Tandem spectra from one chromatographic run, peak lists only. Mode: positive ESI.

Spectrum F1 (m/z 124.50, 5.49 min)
<peaks>
58.0652	100;
118.0876	88;
59.0503	35;
59.0723	34;
65.0391	29;
72.0813	27;
73.0658	26;
77.0389	25;
70.0655	19;
121.0313	19
</peaks>

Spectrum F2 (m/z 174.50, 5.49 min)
<peaks>
160.0813	100;
135.0446	96;
162.1118	58;
120.0811	57;
159.1153	48;
153.0668	47;
103.0496	41;
72.0814	37;
149.0244	34;
136.0433	32
</peaks>

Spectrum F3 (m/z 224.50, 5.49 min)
<peaks>
149.0241	100;
205.1595	96;
136.0768	76;
165.0569	76;
222.1157	61;
211.1062	60;
218.1393	56;
159.0681	54;
163.0406	44;
85.0287	42
</peaks>

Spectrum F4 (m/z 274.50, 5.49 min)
<peaks>
149.0227	100;
137.0455	52;
136.0615	27;
120.0801	18;
150.0258	15;
205.0846	8;
268.1035	7;
151.0594	7;
121.0258	6;
166.0705	5
</peaks>

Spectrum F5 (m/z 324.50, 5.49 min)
<peaks>
307.0428	100;
319.1357	48;
308.0491	28;
293.1152	27;
305.1470	19;
297.1588	19;
321.0583	17;
302.2099	15;
309.0393	15;
175.1180	15
</peaks>

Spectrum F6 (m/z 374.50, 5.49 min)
<peaks>
355.0695	100;
266.9964	60;
371.1012	53;
356.0676	45;
149.0228	33;
367.1537	29;
372.1038	25;
357.0659	24;
268.9948	14;
73.0457	13
</peaks>

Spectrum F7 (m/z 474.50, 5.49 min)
<peaks>
341.0184	100;
445.1248	100;
429.0942	53;
446.1200	51;
447.1210	36;
458.2737	33;
430.0949	31;
342.0273	29;
147.0678	27;
295.1094	27
</peaks>

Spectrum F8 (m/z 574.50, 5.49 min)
<peaks>
307.0402	100;
291.0684	69;
551.5126	67;
563.3774	43;
308.0478	39;
557.1866	36;
552.1909	36;
112.8927	36;
537.3127	33;
369.1175	31
</peaks>

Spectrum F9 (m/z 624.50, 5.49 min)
<peaks>
610.1795	100;
355.0730	95;
611.1837	77;
612.1827	53;
356.0699	36;
613.1772	28;
221.0827	24;
281.0511	22;
266.9998	19;
357.0682	18
</peaks>

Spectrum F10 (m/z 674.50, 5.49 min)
<peaks>
341.0191	100;
429.0876	80;
430.0962	77;
355.0620	49;
644.7875	43;
295.1075	42;
221.0795	35;
307.0438	30;
670.5067	29;
281.0564	26
</peaks>

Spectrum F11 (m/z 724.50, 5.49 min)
<peaks>
722.3396	100;
701.2579	63;
112.8952	38;
343.0440	38;
716.5898	36;
715.7562	36;
716.5045	36;
710.6722	36;
705.3889	36;
700.8054	36
</peaks>

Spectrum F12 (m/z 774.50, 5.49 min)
<peaks>
758.2269	100;
759.2264	46;
768.3547	33;
768.5784	27;
750.7457	27;
768.7208	25;
770.8622	23;
760.2260	23;
112.8956	22;
281.0529	20
</peaks>

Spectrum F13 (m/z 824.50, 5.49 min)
<peaks>
821.8866	100;
803.8770	60;
822.8831	30;
804.8774	12;
820.8984	11;
821.1452	10;
602.9161	9;
821.3936	7;
821.6422	7;
811.1430	6
</peaks>

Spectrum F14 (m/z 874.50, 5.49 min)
<peaks>
859.8392	100;
860.8522	26;
861.8884	10;
872.8477	9;
864.7881	7;
853.1680	6;
307.0401	6;
853.8113	6;
843.8563	5;
859.7462	4
</peaks>

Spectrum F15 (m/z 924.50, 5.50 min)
<peaks>
905.4188	100;
843.8694	91;
911.7325	84;
859.8641	79;
901.8065	75;
918.7455	67;
905.0734	61;
902.8676	55;
906.7843	50;
907.1500	50
</peaks>

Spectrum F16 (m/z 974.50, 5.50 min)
<peaks>
954.4614	100;
821.8887	87;
968.4673	84;
803.8963	76;
954.7776	70;
859.8627	63;
959.4429	60;
955.4629	57;
961.7628	50;
955.1253	50
</peaks>

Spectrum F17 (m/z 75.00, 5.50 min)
<peaks>
59.0487	100;
60.0430	22;
53.0008	22;
69.0421	21;
61.0343	19;
55.0526	10;
51.0236	7;
65.0385	7;
73.0630	6;
67.0506	4
</peaks>

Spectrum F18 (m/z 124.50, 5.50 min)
<peaks>
118.0862	100;
58.0650	94;
59.0494	53;
77.0379	37;
73.0648	36;
120.0808	34;
121.0289	25;
65.0375	24;
91.0550	23;
59.0727	22
</peaks>

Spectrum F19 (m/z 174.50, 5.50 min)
<peaks>
120.0810	100;
103.0550	35;
135.0446	28;
160.0766	26;
153.0654	17;
77.0391	16;
121.0836	16;
162.1119	13;
91.0553	12;
159.1138	12
</peaks>

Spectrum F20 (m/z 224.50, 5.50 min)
<peaks>
205.1573	100;
149.0221	98;
211.1057	73;
165.0530	51;
136.0730	51;
222.1109	49;
218.1395	38;
159.0623	32;
220.1787	31;
91.0530	30
</peaks>

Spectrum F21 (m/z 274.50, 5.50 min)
<peaks>
149.0225	100;
137.0444	46;
136.0604	23;
120.0794	17;
268.1019	11;
150.0256	11;
253.1195	6;
205.0860	5;
159.0294	5;
57.0694	4
</peaks>

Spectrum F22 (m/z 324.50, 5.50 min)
<peaks>
307.0412	100;
319.1343	53;
305.1462	26;
321.1162	25;
279.1325	21;
321.0577	20;
309.0450	17;
303.1444	17;
175.0012	17;
112.8931	15
</peaks>

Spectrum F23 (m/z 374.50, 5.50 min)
<peaks>
355.0706	100;
371.1029	74;
267.0012	44;
356.0723	43;
372.1010	25;
149.0236	24;
357.0732	24;
367.1491	22;
267.9999	12;
281.0547	11
</peaks>

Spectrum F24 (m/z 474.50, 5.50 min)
<peaks>
445.1206	100;
341.0197	54;
429.0870	45;
446.1232	30;
430.0887	29;
447.1151	28;
221.0854	19;
431.0885	18;
458.2666	18;
462.1537	14
</peaks>

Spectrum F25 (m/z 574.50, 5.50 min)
<peaks>
555.2689	100;
307.0424	80;
291.0688	57;
559.3226	44;
313.2721	43;
551.4984	42;
572.2686	40;
563.3103	40;
559.1470	40;
556.3080	36
</peaks>

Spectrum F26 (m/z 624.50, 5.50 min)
<peaks>
610.1871	100;
355.0701	66;
611.1828	52;
612.1807	41;
281.0528	24;
221.0825	19;
356.0737	18;
267.0025	16;
357.0677	16;
613.1796	16
</peaks>

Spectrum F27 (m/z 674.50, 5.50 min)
<peaks>
429.0931	100;
341.0203	56;
657.5134	51;
665.1208	46;
658.2550	38;
667.2094	34;
656.3506	34;
652.2702	34;
355.0709	29;
672.5125	27
</peaks>

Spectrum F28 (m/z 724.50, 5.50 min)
<peaks>
716.0844	100;
709.6749	91;
720.8362	83;
710.6277	74;
716.3504	71;
241.9952	63;
717.5564	63;
722.5873	50;
345.0013	43;
713.3861	41
</peaks>

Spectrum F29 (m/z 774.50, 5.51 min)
<peaks>
758.2220	100;
747.8532	69;
759.2344	63;
761.2180	46;
503.0964	39;
416.0322	39;
765.3237	31;
765.6534	30;
241.9986	28;
762.3375	26
</peaks>

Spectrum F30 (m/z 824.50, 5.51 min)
<peaks>
821.8873	100;
803.8742	78;
822.8898	33;
804.8724	21;
821.3978	10;
602.9124	10;
821.1422	9;
810.6541	8;
803.0295	7;
803.3584	6
</peaks>

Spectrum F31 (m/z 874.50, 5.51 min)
<peaks>
859.8502	100;
860.8410	28;
872.8499	9;
867.3179	8;
852.8192	7;
861.8222	6;
858.8294	6;
307.0452	6;
241.9980	5;
850.8061	5
</peaks>

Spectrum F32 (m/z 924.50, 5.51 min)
<peaks>
843.8768	100;
905.7495	76;
919.0755	74;
904.7415	73;
918.7572	70;
912.3902	60;
905.0725	53;
922.0013	51;
919.8055	51;
905.3973	48
</peaks>

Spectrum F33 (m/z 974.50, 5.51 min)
<peaks>
859.8300	100;
955.1191	68;
968.8233	44;
843.8801	41;
954.7766	39;
968.1188	37;
821.8651	36;
968.4594	32;
951.6472	32;
969.4301	27
</peaks>

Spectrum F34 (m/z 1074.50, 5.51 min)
<peaks>
859.8318	100;
1054.1545	44;
1057.3823	35;
1055.4755	35;
1062.8060	26;
1053.7281	26;
1051.9868	26;
1040.5032	26;
1038.5908	26;
917.8114	25
</peaks>

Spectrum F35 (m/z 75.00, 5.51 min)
<peaks>
59.0499	100;
61.0330	25;
69.0444	20;
53.0014	16;
60.0474	9;
67.0539	8;
60.0861	8;
53.0365	6;
58.0637	6;
51.0212	5
</peaks>

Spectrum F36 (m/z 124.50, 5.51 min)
<peaks>
118.0858	100;
120.0805	68;
58.0647	62;
77.0377	50;
103.0533	49;
59.0487	37;
65.0379	25;
91.0527	23;
73.0639	20;
51.0226	18
</peaks>

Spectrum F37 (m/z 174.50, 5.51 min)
<peaks>
120.0801	100;
103.0547	22;
121.0825	13;
166.0847	9;
160.0766	9;
77.0391	8;
135.0440	8;
91.0550	6;
159.1120	5;
93.0704	5
</peaks>

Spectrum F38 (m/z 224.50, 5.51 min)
<peaks>
211.1068	100;
205.1572	78;
136.0720	56;
146.0584	51;
149.0220	47;
165.0548	47;
192.0638	36;
118.0619	31;
91.0520	27;
177.1040	27
</peaks>

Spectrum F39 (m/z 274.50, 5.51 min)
<peaks>
149.0228	100;
137.0458	43;
120.0801	18;
150.0264	12;
268.1037	12;
159.0292	11;
136.0623	9;
151.0601	8;
205.0865	7;
179.1168	6
</peaks>

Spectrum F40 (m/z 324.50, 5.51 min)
<peaks>
307.0447	100;
319.1375	38;
166.0851	28;
305.1433	23;
120.0798	21;
308.0503	20;
321.0562	16;
321.1265	15;
174.9962	14;
317.1177	14
</peaks>

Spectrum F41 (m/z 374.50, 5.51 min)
<peaks>
355.0685	100;
371.1010	63;
356.0696	47;
266.9994	46;
149.0233	27;
357.0710	26;
372.1005	21;
268.0016	15;
129.0515	14;
365.1519	13
</peaks>

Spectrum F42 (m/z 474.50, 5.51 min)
<peaks>
341.0185	100;
445.1147	76;
429.0882	61;
342.0164	35;
446.1201	33;
430.0904	30;
447.1182	28;
221.0827	22;
147.0641	20;
369.1159	17
</peaks>

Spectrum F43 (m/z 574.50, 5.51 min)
<peaks>
307.0423	100;
241.9992	63;
226.0165	52;
569.2928	51;
557.2892	51;
551.5381	50;
568.2959	43;
551.2170	42;
305.1417	41;
321.0613	40
</peaks>

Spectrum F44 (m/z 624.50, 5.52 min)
<peaks>
610.1914	100;
355.0711	59;
612.1874	53;
611.1865	46;
356.0715	22;
613.1834	16;
357.0676	15;
221.0835	14;
242.0017	11;
281.0548	10
</peaks>

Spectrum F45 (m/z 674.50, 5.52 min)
<peaks>
241.9998	100;
341.0166	93;
429.0901	91;
221.0866	77;
355.0751	69;
431.0823	68;
671.3340	49;
644.7889	48;
342.0169	44;
430.0852	42
</peaks>

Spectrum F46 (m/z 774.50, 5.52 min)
<peaks>
758.2186	100;
761.2264	69;
759.2004	59;
760.2222	47;
755.3254	44;
531.9971	29;
523.4584	26;
241.9922	25;
763.3497	24;
765.3839	21
</peaks>

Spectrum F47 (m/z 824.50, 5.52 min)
<peaks>
821.8891	100;
803.8768	80;
822.8826	17;
804.8612	12;
602.9185	11;
730.8256	10;
821.3998	10;
803.3629	9;
821.6481	8;
821.1433	8
</peaks>

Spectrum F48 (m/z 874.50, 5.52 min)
<peaks>
859.8520	100;
860.8586	23;
861.8624	14;
866.8142	9;
856.3737	5;
852.3524	5;
577.5170	4;
872.8491	4;
851.1324	4;
865.8047	3
</peaks>

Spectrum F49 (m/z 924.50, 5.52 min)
<peaks>
859.8410	100;
906.0809	74;
921.9982	63;
905.0759	59;
908.2906	57;
907.4019	57;
921.8761	53;
905.3962	51;
912.3995	46;
917.8099	42
</peaks>

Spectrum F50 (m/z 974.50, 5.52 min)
<peaks>
821.8665	100;
955.1301	86;
859.8481	77;
955.4476	53;
954.4398	52;
968.1268	46;
967.4230	43;
968.7803	43;
967.3338	43;
954.8032	41
</peaks>

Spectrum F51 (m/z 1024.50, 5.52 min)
<peaks>
843.8717	100;
241.9947	65;
1006.9096	50;
1018.1223	46;
933.7644	44;
859.8325	42;
112.8965	36;
1005.5031	35;
844.8799	28;
1005.9598	25
</peaks>

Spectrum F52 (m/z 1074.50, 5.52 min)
<peaks>
859.8434	100;
843.8577	58;
1061.5271	49;
1062.3563	37;
1050.9749	32;
1050.8375	32;
844.8732	29;
1067.5903	25;
1043.7947	24;
1039.1279	24
</peaks>

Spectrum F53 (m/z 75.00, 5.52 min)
<peaks>
59.0479	100;
61.0293	15;
53.0025	13;
60.0442	11;
69.0441	10;
72.0807	6;
73.0653	5;
60.0803	4;
72.0438	3;
53.0362	3
</peaks>

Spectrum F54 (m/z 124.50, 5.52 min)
<peaks>
120.0807	100;
103.0529	92;
77.0380	81;
118.0864	61;
58.0648	49;
91.0534	41;
59.0483	27;
51.0225	23;
122.0958	22;
65.0382	19
</peaks>

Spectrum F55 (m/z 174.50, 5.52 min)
<peaks>
120.0793	100;
103.0527	23;
121.0821	18;
166.0862	16;
160.0752	7;
77.0373	7;
91.0532	5;
131.0478	5;
93.0688	5;
135.0430	4
</peaks>

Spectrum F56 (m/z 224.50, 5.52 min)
<peaks>
205.1589	100;
211.1062	76;
149.0220	65;
146.0594	60;
136.0740	51;
118.0631	50;
210.0515	45;
220.1830	42;
192.0637	39;
165.0546	36
</peaks>

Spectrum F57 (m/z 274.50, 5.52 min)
<peaks>
149.0240	100;
137.0475	30;
120.0810	18;
136.0625	16;
150.0263	12;
268.1085	8;
159.0296	7;
205.0882	7;
166.0795	6;
151.0628	5
</peaks>

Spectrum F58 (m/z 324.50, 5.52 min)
<peaks>
166.0878	100;
307.0468	89;
120.0823	60;
305.1473	26;
319.1380	25;
210.0532	19;
226.0256	18;
160.0779	15;
283.0775	14;
167.0925	13
</peaks>

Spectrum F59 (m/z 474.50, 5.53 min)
<peaks>
341.0203	100;
429.0825	76;
445.1214	66;
342.0193	33;
226.0224	29;
446.1258	24;
221.0817	23;
207.0324	21;
458.2722	21;
369.1213	20
</peaks>

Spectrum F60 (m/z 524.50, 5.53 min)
<peaks>
281.0527	100;
503.1116	33;
282.0523	26;
415.0380	25;
226.0247	23;
520.1479	21;
519.1435	20;
326.9661	20;
504.1050	16;
299.0619	16
</peaks>

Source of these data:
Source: Homo sapiens
Instrument: TripleTOF 5600+
Clinical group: NASH with hepatocellular carcinoma
Material: serum
Method: SWATH positive mode
Study: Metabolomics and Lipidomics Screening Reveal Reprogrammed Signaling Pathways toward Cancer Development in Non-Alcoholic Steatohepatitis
